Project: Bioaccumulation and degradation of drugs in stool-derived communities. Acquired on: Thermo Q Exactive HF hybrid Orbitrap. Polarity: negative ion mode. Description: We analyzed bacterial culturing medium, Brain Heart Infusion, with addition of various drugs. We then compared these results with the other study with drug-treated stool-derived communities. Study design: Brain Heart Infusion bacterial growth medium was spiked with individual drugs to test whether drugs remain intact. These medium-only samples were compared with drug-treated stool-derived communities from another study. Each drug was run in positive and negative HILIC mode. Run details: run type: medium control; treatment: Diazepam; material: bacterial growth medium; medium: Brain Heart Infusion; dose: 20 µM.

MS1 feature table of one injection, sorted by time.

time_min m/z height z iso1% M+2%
0.54 93.034 4.5e5 - - -
0.54 253.119 3.3e5 - - -
0.54 512.148 3.0e5 - - -
0.54 340.224 2.5e5 - - -
0.54 388.225 2.0e5 - - -
0.54 242.103 1.8e5 - - -
0.54 464.163 1.8e5 - - -
0.54 79.956 1.6e5 - - -
0.54 322.177 1.6e5 - - -
0.54 327.005 1.6e5 - - -
0.54 157.067 1.5e5 - - -
0.54 230.140 1.4e5 - - -
0.54 302.140 1.4e5 - - -
0.54 238.108 1.4e6 1 14 -
0.54 283.130 3.8e5 - - -
0.54 329.234 3.6e5 - - -
0.54 297.145 2.9e5 - - -
0.54 112.964 2.5e5 - - -
0.54 182.045 2.4e5 - - -
0.54 253.002 2.4e5 - - -
0.54 358.166 2.2e5 - - -
0.54 292.119 2.0e5 - - -
0.54 271.999 1.8e5 - - -
0.54 290.104 1.5e5 - - -
0.54 203.129 1.5e5 - - -
0.54 319.166 1.4e5 - - -
0.54 154.070 1.3e5 - - -
0.55 188.897 2.6e5 - - -
0.55 383.202 2.6e5 - - -
0.55 299.198 2.2e5 - - -
0.55 139.006 1.7e5 - - -
0.55 190.894 1.7e5 - - -
0.55 123.056 1.6e5 - - -
0.55 396.250 1.5e5 - - -
0.55 355.092 1.4e5 - - -
0.56 126.019 8.2e5 - - -
0.56 173.081 6.7e5 - - -
0.56 242.013 6.5e5 - - -
0.56 330.135 6.1e5 - - -
0.56 355.128 3.2e5 - - -
0.56 309.146 3.0e5 - - -
0.56 241.156 2.6e5 - - -
0.56 352.188 2.0e5 - - -
0.56 329.172 2.0e5 - - -
0.56 266.016 1.6e5 - - -
0.56 278.140 1.5e5 - - -
0.56 213.038 1.5e5 - - -
0.56 369.144 1.4e5 - - -
0.56 285.182 7.3e5 1 14 -
0.56 250.109 7.1e5 1 15 -
0.56 71.013 3.1e5 - - -
0.56 309.125 2.4e5 - - -
0.56 143.071 1.9e5 - - -
0.56 274.109 1.8e5 - - -
0.56 252.948 1.6e5 - - -
0.56 437.291 1.6e5 - - -
0.56 94.029 1.5e5 - - -
0.56 382.235 1.5e5 - - -
0.56 341.111 1.5e5 - - -
0.56 202.929 1.4e5 - - -
0.57 271.167 1.0e6 1 18 -
0.57 95.024 9.2e5 - - -
0.57 271.130 8.9e5 1 16 -
0.57 167.034 8.0e5 - - -
0.57 275.140 5.7e5 - - -
0.57 205.073 4.3e5 - - -
0.57 273.088 3.3e5 - - -
0.57 138.019 3.1e5 - - -
0.57 321.146 2.3e5 - - -
0.57 315.099 2.2e5 - - -
0.57 258.098 1.9e5 - - -
0.57 535.257 1.6e5 - - -
0.57 385.160 1.5e5 - - -
0.57 188.986 1.4e5 - - -
0.57 109.040 1.4e5 - - -
0.58 153.030 7.3e5 - - -
0.58 182.009 6.1e5 - - -
0.58 216.980 4.1e5 - - -
0.58 317.172 2.9e5 - - -
0.58 207.051 2.9e5 - - -
0.58 257.984 2.0e5 - - -
0.58 249.007 2.0e5 - - -
0.58 179.046 1.4e5 - - -
0.58 261.125 1.3e5 - - -
0.58 185.042 3.6e5 - - -
0.58 143.051 1.9e5 - - -
0.58 71.049 1.4e5 - - -
0.59 159.066 5.2e5 - - -
0.59 333.028 2.0e5 - - -
0.59 278.104 1.7e5 - - -
0.59 227.092 1.4e5 - - -
0.59 326.209 1.3e5 - - -
0.60 260.970 8.6e5 - - -
0.60 89.008 5.0e5 - - -
0.60 279.109 4.0e5 - - -
0.60 244.029 2.7e5 - - -
0.60 199.072 2.4e5 - - -
0.60 301.974 2.4e5 - - -
0.60 147.044 2.4e5 - - -
0.60 199.978 2.0e5 - - -
0.60 184.043 1.9e5 - - -
0.60 91.028 1.8e5 - - -
0.60 224.056 1.8e5 - - -
0.60 123.019 1.7e5 - - -
0.60 264.018 1.6e5 - - -
0.60 89.027 1.6e5 - - -
0.60 197.022 1.6e5 - - -
0.60 301.091 1.3e5 - - -
0.60 275.039 1.3e5 - - -
0.61 382.199 1.5e6 - - -
0.61 305.115 1.4e6 1 17 -
0.61 78.985 1.3e6 - - -
0.61 186.023 1.2e6 1 7 -
0.61 142.032 1.1e6 - - -
0.61 229.033 8.9e5 - - -
0.61 257.114 7.8e5 1 12 -
0.61 90.027 7.3e5 - - -
0.61 323.099 7.2e5 - - -
0.61 220.098 6.6e5 1 18 -
0.61 89.040 5.0e5 - - -
0.61 295.086 4.6e5 - - -
0.61 303.156 4.3e5 - - -
0.61 249.153 4.1e5 - - -
0.61 198.077 3.6e5 - - -
0.61 202.072 3.5e5 - - -
0.61 128.071 2.9e5 - - -
0.61 421.162 2.8e5 - - -
0.61 108.045 2.6e5 - - -
0.61 274.093 2.6e5 - - -
0.61 63.962 2.5e5 - - -
0.61 345.081 2.3e5 - - -
0.61 334.151 2.3e5 - - -
0.61 290.161 1.7e5 - - -
0.61 209.082 1.5e5 - - -
0.61 131.046 1.4e5 - - -
0.61 228.033 5.1e5 - - -
0.61 89.038 3.8e5 - - -
0.61 451.293 2.8e5 - - -
0.61 262.109 2.6e5 - - -
0.61 245.096 2.6e5 - - -
0.61 180.030 2.4e5 - - -
0.61 283.166 2.2e5 - - -
0.61 339.156 2.0e5 - - -
0.61 175.097 1.6e5 - - -
0.61 271.109 1.4e5 - - -
0.62 257.151 1.1e6 1 15 -
0.62 202.965 4.4e5 - - -
0.62 171.027 3.2e5 - - -
0.62 206.997 3.0e5 - - -
0.62 216.124 2.7e5 - - -
0.62 204.070 2.6e5 - - -
0.62 212.038 2.4e5 - - -
0.62 331.178 2.4e5 - - -
0.62 185.962 2.2e5 - - -
0.62 241.029 2.1e5 - - -
0.62 371.144 1.7e5 - - -
0.62 95.934 1.7e5 - - -
0.62 295.130 1.4e5 - - -
0.62 286.091 1.3e5 - - -
0.63 180.981 4.4e5 - - -
0.63 205.035 1.3e5 - - -
0.64 139.051 7.8e5 - - -
0.64 125.024 4.3e5 - - -
0.64 445.194 2.7e5 - - -
0.64 288.109 2.7e5 - - -
0.64 240.086 2.5e5 - - -
0.64 111.957 2.0e5 - - -
0.64 293.097 1.7e5 - - -
0.64 144.045 6.1e5 - - -
0.64 257.076 2.7e5 - - -
0.64 366.134 1.6e5 - - -
0.64 236.831 1.5e5 - - -
0.64 318.028 1.3e5 - - -
0.65 320.146 1.5e6 - - -
0.65 189.858 1.2e6 - - -
0.65 334.162 6.0e5 - - -
0.65 235.094 3.8e5 - - -
0.65 178.965 3.7e5 - - -
0.65 411.131 3.5e5 - - -
0.65 349.137 2.6e5 - - -
0.65 141.867 2.5e5 - - -
0.65 394.141 2.1e5 - - -
0.65 129.975 1.5e5 - - -
0.66 366.152 4.2e5 - - -
0.66 167.931 1.7e5 - - -
0.66 143.864 1.4e5 - - -
0.66 263.850 3.6e5 - - -
0.66 255.822 2.3e5 - - -
0.66 352.009 2.3e5 - - -
0.66 404.105 2.2e5 - - -
0.66 191.855 2.0e5 - - -
0.66 257.819 1.9e5 - - -
0.67 131.034 1.3e6 - - -
0.67 207.918 5.9e5 - - -
0.67 334.126 1.8e5 - - -
0.67 322.105 1.4e5 - - -
0.68 145.050 8.8e5 - - -
0.68 306.131 4.7e5 - - -
0.68 186.897 3.3e5 - - -
0.68 139.039 1.7e5 - - -
0.68 208.856 1.5e5 - - -
0.69 168.886 9.5e5 - - -
0.69 290.869 7.7e5 - - -
0.69 195.935 6.1e5 - - -
0.69 212.884 5.5e5 - - -
0.69 122.893 3.1e5 - - -
0.69 121.076 2.9e5 - - -
0.69 170.884 2.8e5 - - -
0.69 245.895 2.6e5 - - -
0.69 213.916 2.6e5 - - -
0.69 141.055 2.3e5 - - -
0.69 163.928 1.7e5 - - -
0.69 351.918 1.7e5 - - -
0.69 63.992 1.5e5 - - -
0.69 204.932 1.5e5 - - -
0.69 364.173 1.4e5 - - -
0.69 60.474 1.4e5 - - -
0.69 202.929 1.3e5 - - -
0.69 195.906 1.5e6 - - -
0.69 124.040 1.2e6 1 8 -
0.69 239.904 9.7e5 - - -
0.69 248.922 9.5e5 - - -
0.69 102.985 6.9e5 - - -
0.69 264.088 6.0e5 1 17 -
0.69 224.909 5.4e5 - - -
0.69 320.110 5.1e5 - - -
0.69 337.993 4.1e5 - - -
0.69 240.902 3.0e5 - - -
0.69 195.953 2.9e5 - - -
0.69 278.068 2.6e5 - - -
0.69 184.007 2.3e5 - - -
0.69 316.102 1.4e5 - - -
0.70 149.027 1.0e6 1 10 -
0.70 388.136 3.3e5 - - -
0.70 349.116 3.0e5 - - -
0.70 162.939 2.7e5 - - -
0.70 103.919 2.5e5 - - -
0.70 292.896 2.3e5 - - -
0.70 368.146 2.1e5 - - -
0.70 243.060 1.8e5 - - -
0.70 352.118 1.7e5 - - -
0.70 419.215 1.5e5 - - -
0.70 368.219 1.5e5 - - -
0.70 140.071 1.4e5 - - -
0.70 272.076 1.4e5 - - -
0.70 364.137 1.3e5 - - -
0.71 239.067 1.2e6 - - -
0.71 114.055 1.2e6 - - -
0.71 265.104 9.7e5 1 12 -
0.71 375.189 8.4e5 1 15 -
0.71 232.028 4.3e5 - - -
0.71 221.078 3.9e5 - - -
0.71 153.019 3.7e5 - - -
0.71 272.093 3.3e5 - - -
0.71 126.055 2.7e5 - - -
0.71 405.199 2.7e5 - - -
0.71 431.215 1.4e5 - - -
0.71 310.974 1.4e5 - - -
0.71 224.827 1.4e5 - - -
0.71 222.830 1.3e5 - - -
0.71 256.065 1.6e5 - - -
0.72 175.061 7.3e5 - - -
0.72 190.050 6.6e5 - - -
0.72 168.041 5.3e5 - - -
0.72 92.995 2.4e5 - - -
0.72 179.001 2.2e5 - - -
0.72 227.140 2.2e5 - - -
0.72 255.062 1.9e5 - - -
0.72 290.009 1.8e5 - - -
0.72 234.081 1.4e5 - - -
0.72 343.126 1.4e5 - - -
0.73 187.042 1.4e6 - - -
0.73 188.949 9.4e5 - - -
0.73 128.017 8.5e5 - - -
0.73 269.078 3.9e5 - - -
0.73 186.045 3.7e5 - - -
0.73 320.074 3.2e5 - - -
0.73 102.055 2.2e5 - - -
0.73 362.157 2.1e5 - - -
0.73 590.248 2.0e5 - - -
0.73 306.095 2.0e5 - - -
0.73 100.076 1.7e5 - - -
0.73 197.093 1.5e5 - - -
0.73 86.060 1.5e5 - - -
0.73 197.808 1.4e5 - - -
0.73 209.066 5.4e5 - - -
0.73 157.011 5.2e5 - - -
0.73 292.115 3.7e5 - - -
0.73 112.040 2.1e5 - - -
0.73 360.142 1.5e5 - - -
0.74 119.034 1.2e6 - - -
0.74 216.056 5.0e5 - - -
0.74 209.004 3.0e5 - - -
0.74 152.035 2.6e5 - - -
0.74 144.959 2.3e5 - - -
0.74 170.045 2.3e5 - - -
0.74 280.130 2.0e5 - - -
0.74 299.088 1.8e5 - - -
0.74 291.200 1.7e5 - - -
0.74 305.216 1.5e5 - - -
0.74 249.019 1.5e5 - - -
0.74 254.013 1.5e5 - - -
0.75 218.013 1.2e6 1 9 -
0.75 125.035 5.4e5 - - -
0.75 175.097 5.4e5 - - -
0.75 184.097 5.2e5 - - -
0.75 155.011 4.3e5 - - -
0.75 332.125 2.9e5 - - -
0.75 190.018 2.2e5 - - -
0.75 224.999 1.4e5 - - -
0.76 250.072 8.6e5 - - -
0.76 246.067 7.0e5 - - -
0.76 71.013 5.4e5 - - -
0.76 527.252 5.3e5 1 33 -
0.76 268.060 3.8e5 - - -
0.76 286.120 3.1e5 - - -
0.76 342.172 2.8e5 - - -
0.76 277.184 2.5e5 - - -
0.76 249.098 2.0e5 - - -
0.76 385.188 1.9e5 - - -
0.76 228.088 1.5e5 - - -
0.76 233.028 1.4e5 - - -
0.76 303.125 3.9e5 - - -
0.76 147.026 3.2e5 - - -
0.76 289.141 2.0e5 - - -
0.76 145.031 1.5e5 - - -
0.76 111.008 1.5e5 - - -
0.76 299.161 1.4e5 - - -
0.77 163.039 1.5e6 1 11 -
0.77 111.019 8.6e5 - - -
0.77 290.034 4.6e5 - - -
0.77 243.099 4.6e5 - - -
0.77 91.054 1.9e5 - - -
0.77 132.867 1.9e5 - - -
0.77 221.012 1.5e5 - - -
0.77 295.130 1.4e5 - - -
0.78 180.066 1.2e6 1 16 -
0.78 250.108 1.0e6 1 17 -
0.78 245.093 6.5e5 1 17 -
0.78 183.071 4.5e5 - - -
0.78 386.198 2.3e5 - - -
0.78 159.007 2.2e5 - - -
0.78 317.078 1.7e5 - - -
0.78 315.156 1.5e5 - - -
0.78 213.022 1.4e5 - - -
0.78 87.044 9.9e5 - - -
0.78 216.930 4.3e5 - - -
0.78 138.055 4.2e5 - - -
0.78 411.103 3.9e5 - - -
0.78 303.083 2.9e5 - - -
0.78 173.056 2.6e5 - - -
0.78 230.959 2.1e5 - - -
0.79 217.091 1.6e5 - - -
0.79 434.197 1.6e5 - - -
0.79 245.049 1.5e5 - - -
0.79 209.093 1.5e5 - - -
0.80 255.135 6.7e5 - - -
0.80 237.041 3.9e5 - - -
0.80 317.125 3.1e5 - - -
0.80 195.077 3.0e5 - - -
0.80 358.168 2.2e5 - - -
0.80 100.003 1.6e5 - - -
0.80 376.156 1.0e6 1 26 -
0.80 389.154 8.9e5 1 22 -
0.80 232.119 7.1e5 - - -
0.80 153.041 5.8e5 - - -
0.80 208.061 4.7e5 - - -
0.80 366.166 3.8e5 - - -
0.80 496.283 3.7e5 - - -
0.80 441.168 3.5e5 - - -
0.80 156.030 3.5e5 - - -
0.80 233.012 2.9e5 - - -
0.80 221.056 2.4e5 - - -
0.80 345.135 2.0e5 - - -
0.80 293.055 1.7e5 - - -
0.80 371.125 1.6e5 - - -
0.80 439.256 1.5e5 - - -
0.80 313.032 1.3e5 - - -
0.81 196.061 1.5e6 1 13 -
0.81 301.140 1.3e6 1 15 -
0.81 251.070 7.8e5 - - -
0.81 219.059 7.1e5 - - -
0.81 201.088 6.9e5 - - -
0.81 362.141 4.8e5 1 35 -
0.81 197.056 4.5e5 - - -
0.81 509.209 4.1e5 - - -
0.81 189.040 4.0e5 - - -
0.81 325.141 3.6e5 - - -
0.81 324.010 3.6e5 - - -
0.81 157.014 3.2e5 - - -
0.81 297.075 3.2e5 - - -
0.81 184.079 3.2e5 - - -
0.81 269.114 3.2e5 - - -
0.81 246.078 3.1e5 - - -
0.81 420.182 3.0e5 - - -
0.81 157.050 2.8e5 - - -
0.81 467.097 2.6e5 - - -
0.81 184.078 2.5e5 - - -
0.81 427.225 2.4e5 - - -
0.81 370.016 2.4e5 - - -
